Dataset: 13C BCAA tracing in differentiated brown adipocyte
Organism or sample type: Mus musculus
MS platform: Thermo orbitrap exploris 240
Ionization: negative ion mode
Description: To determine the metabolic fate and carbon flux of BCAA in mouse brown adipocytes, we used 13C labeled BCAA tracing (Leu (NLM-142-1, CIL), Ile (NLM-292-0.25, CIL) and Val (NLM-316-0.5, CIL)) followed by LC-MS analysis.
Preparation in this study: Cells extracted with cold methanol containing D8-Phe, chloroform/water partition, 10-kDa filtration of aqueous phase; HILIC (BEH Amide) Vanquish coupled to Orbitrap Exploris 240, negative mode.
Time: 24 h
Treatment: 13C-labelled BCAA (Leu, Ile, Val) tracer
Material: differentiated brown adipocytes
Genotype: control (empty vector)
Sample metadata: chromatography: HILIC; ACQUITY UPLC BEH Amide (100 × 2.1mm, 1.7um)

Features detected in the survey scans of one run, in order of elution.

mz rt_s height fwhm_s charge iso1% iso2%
316.921 81 1.9e5 19 - - -
201.007 81 1.2e5 25 - - -
354.052 81 1.2e5 19 - - -
332.896 81 1.1e5 15 - - -
291.109 81 1.1e5 5 - - -
236.028 81 1.1e5 8 - - -
309.115 81 1.1e5 7 - - -
118.015 81 8.9e4 7 - - -
148.970 81 8.7e4 7 - - -
247.918 81 8.4e4 9 - - -
256.236 81 8.3e4 15 - - -
416.905 81 8.3e4 10 - - -
224.086 82 8.3e5 11 1 22 -
79.957 82 6.4e5 10 - - -
299.145 82 3.6e5 9 - - -
297.129 82 3.3e5 6 - - -
193.034 82 2.3e5 11 - - -
163.007 82 1.9e5 13 - - -
199.019 82 1.6e5 10 - - -
201.906 82 1.3e5 19 - - -
109.942 82 9.7e4 16 - - -
333.885 82 9.2e4 14 - - -
361.244 82 8.9e4 7 - - -
113.991 83 4.8e5 10 - - -
197.022 83 4.6e5 9 - - -
123.975 83 3.6e5 65 - - -
161.914 83 2.9e5 27 - - -
356.020 83 1.6e5 11 - - -
135.086 83 1.2e5 14 - - -
225.927 83 1.1e5 11 - - -
290.969 83 1.0e5 8 - - -
360.130 83 9.0e4 11 - - -
130.014 83 8.3e4 8 - - -
265.075 83 8.1e4 5 - - -
113.007 83 7.6e4 17 - - -
155.002 84 1.2e6 11 - - -
199.038 84 7.6e5 12 - - -
115.077 84 6.8e5 17 - - -
135.082 84 2.2e5 11 - - -
125.036 84 1.0e5 9 - - -
204.924 84 1.0e5 12 - - -
203.076 85 6.6e5 7 - - -
112.004 85 3.9e5 4 - - -
201.035 85 3.4e5 6 - - -
224.041 85 2.9e5 10 - - -
121.088 85 8.2e4 16 - - -
221.009 85 7.7e4 5 - - -
221.067 86 5.3e5 10 - - -
163.061 86 5.1e5 13 - - -
284.125 86 2.7e5 10 - - -
282.110 86 2.5e5 9 - - -
353.020 86 1.2e6 12 1 17 67
351.004 86 8.8e5 10 1 16 67
263.103 86 3.3e5 27 - - -
71.014 86 3.2e5 12 - - -
190.958 86 2.9e5 4 - - -
114.995 86 2.2e5 22 - - -
251.114 86 2.0e5 12 - - -
394.923 86 1.1e5 7 - - -
337.024 86 1.1e5 5 - - -
279.145 86 1.1e5 8 - - -
145.051 86 9.6e4 8 - - -
202.047 86 8.8e4 7 - - -
161.046 87 5.8e5 10 - - -
158.977 87 3.6e5 17 - - -
209.013 87 2.2e5 6 - - -
426.061 87 1.6e5 23 - - -
357.014 87 1.3e5 11 - - -
297.134 87 1.1e5 11 - - -
200.017 87 9.5e4 22 - - -
190.952 88 1.1e6 4 - - -
225.964 88 3.8e5 36 - - -
211.947 88 1.7e5 45 - - -
149.046 88 1.2e5 23 - - -
308.905 88 1.1e5 38 - - -
392.926 88 1.0e5 7 - - -
134.895 88 1.0e5 19 - - -
369.892 88 1.0e5 10 - - -
315.072 88 1.0e5 11 - - -
266.022 88 1.0e5 24 - - -
354.998 88 1.0e5 10 - - -
238.011 88 8.0e4 10 - - -
79.957 89 4.4e5 4 - - -
190.958 89 4.0e5 4 - - -
326.981 89 2.6e5 18 - - -
353.918 89 2.0e5 27 - - -
188.941 89 1.5e5 10 - - -
209.067 89 1.4e5 11 - - -
188.970 89 7.7e4 6 - - -
404.895 89 7.5e4 17 - - -
331.998 90 1.2e6 31 - - -
91.059 90 7.5e5 30 - - -
101.024 90 7.3e5 9 - - -
106.078 90 6.3e5 12 - - -
308.994 90 4.4e5 10 - - -
336.914 90 3.7e5 21 - - -
457.303 90 1.7e5 12 - - -
357.155 90 1.5e5 8 - - -
352.927 90 1.2e5 20 - - -
438.896 90 1.1e5 28 - - -
240.099 90 1.0e5 8 - - -
159.030 90 7.9e4 13 - - -
310.991 91 3.0e5 10 1 35 -
179.056 91 2.8e5 10 - - -
305.012 91 2.3e5 26 - - -
487.048 91 2.1e5 13 - - -
274.949 91 1.9e5 27 - - -
393.882 91 1.3e5 18 - - -
487.093 91 1.3e5 12 - - -
289.102 91 1.0e5 27 - - -
462.886 91 9.2e4 10 - - -
414.906 91 8.2e4 25 - - -
454.870 91 8.1e4 20 - - -
190.955 92 9.2e5 20 - - -
188.947 92 9.1e5 12 - - -
151.007 92 7.9e5 15 - - -
188.944 92 6.2e5 5 - - -
223.927 92 3.9e5 28 - - -
119.035 92 3.1e5 76 - - -
246.959 92 2.6e5 21 - - -
377.908 92 2.0e5 35 - - -
248.080 92 1.8e5 7 - - -
99.009 92 1.5e5 10 - - -
117.047 92 1.4e5 24 - - -
235.985 92 1.2e5 11 - - -
205.160 92 8.0e4 9 - - -
360.903 92 7.7e4 34 - - -
268.941 93 8.3e5 26 - - -
120.061 93 3.3e5 15 - - -
284.915 93 2.0e5 13 - - -
222.901 93 1.4e5 28 - - -
545.936 93 1.0e5 17 - - -
188.958 93 7.9e5 3 - - -
190.943 93 6.3e5 17 - - -
118.050 93 4.3e5 24 - - -
286.951 93 1.7e5 29 - - -
296.994 93 1.6e5 6 - - -
117.044 93 1.5e5 30 - - -
416.123 93 1.4e5 14 - - -
270.937 93 1.4e5 21 - - -
350.890 93 1.2e5 23 - - -
120.069 93 9.8e4 17 - - -
165.077 93 8.9e4 5 - - -
402.896 93 8.2e4 7 - - -
311.169 93 7.5e4 10 - - -
418.863 94 5.1e5 19 - - -
292.931 94 3.8e5 35 - - -
347.971 94 2.3e5 20 - - -
120.065 94 1.7e5 17 - - -
334.998 94 7.6e4 15 - - -
170.997 95 8.1e5 3 - - -
334.917 95 4.1e5 22 - - -
193.025 95 1.9e5 17 - - -
188.963 95 1.8e5 20 - - -
346.225 95 1.6e5 16 - - -
365.997 95 9.1e4 9 - - -
202.053 96 5.8e5 4 1 22 -
288.157 96 5.4e5 23 1 19 -
285.182 96 5.2e5 22 1 19 -
113.991 96 4.2e5 7 - - -
343.007 96 2.5e5 11 - - -
101.061 96 2.0e5 23 - - -
202.056 96 1.7e5 10 - - -
202.109 96 1.4e5 10 - - -
115.043 96 1.4e5 8 - - -
263.135 96 1.3e5 18 - - -
244.897 96 1.3e5 32 - - -
419.114 96 9.8e4 5 - - -
188.957 97 1.0e6 17 - - -
120.060 97 8.7e5 10 - - -
190.958 97 3.6e5 8 - - -
341.010 97 3.4e5 12 - - -
180.934 97 1.5e5 32 - - -
298.991 97 9.1e4 21 - - -
126.905 97 8.7e4 26 - - -
354.924 97 8.0e4 19 - - -
333.995 98 7.9e5 22 - - -
415.120 98 6.4e5 16 - - -
416.866 98 3.4e5 19 - - -
368.012 98 2.0e5 12 - - -
316.962 98 1.9e5 4 - - -
151.051 98 1.7e5 10 - - -
142.982 98 1.5e5 13 - - -
202.027 98 1.1e5 10 - - -
204.924 98 1.1e5 10 - - -
134.895 98 9.7e4 8 - - -
419.867 98 9.3e4 15 - - -
188.946 99 9.3e5 19 - - -
417.117 99 4.9e5 14 1 23 -
321.989 99 3.4e5 10 1 18 65
261.138 99 3.1e5 18 - - -
255.975 99 2.7e5 10 - - -
420.860 99 2.5e5 18 - - -
302.976 99 2.4e5 7 - - -
384.901 99 1.8e5 17 - - -
328.978 99 1.7e5 31 - - -
335.992 99 1.6e5 21 - - -
188.967 99 1.3e5 10 - - -
333.001 99 1.3e5 24 - - -
382.937 99 1.2e5 6 - - -
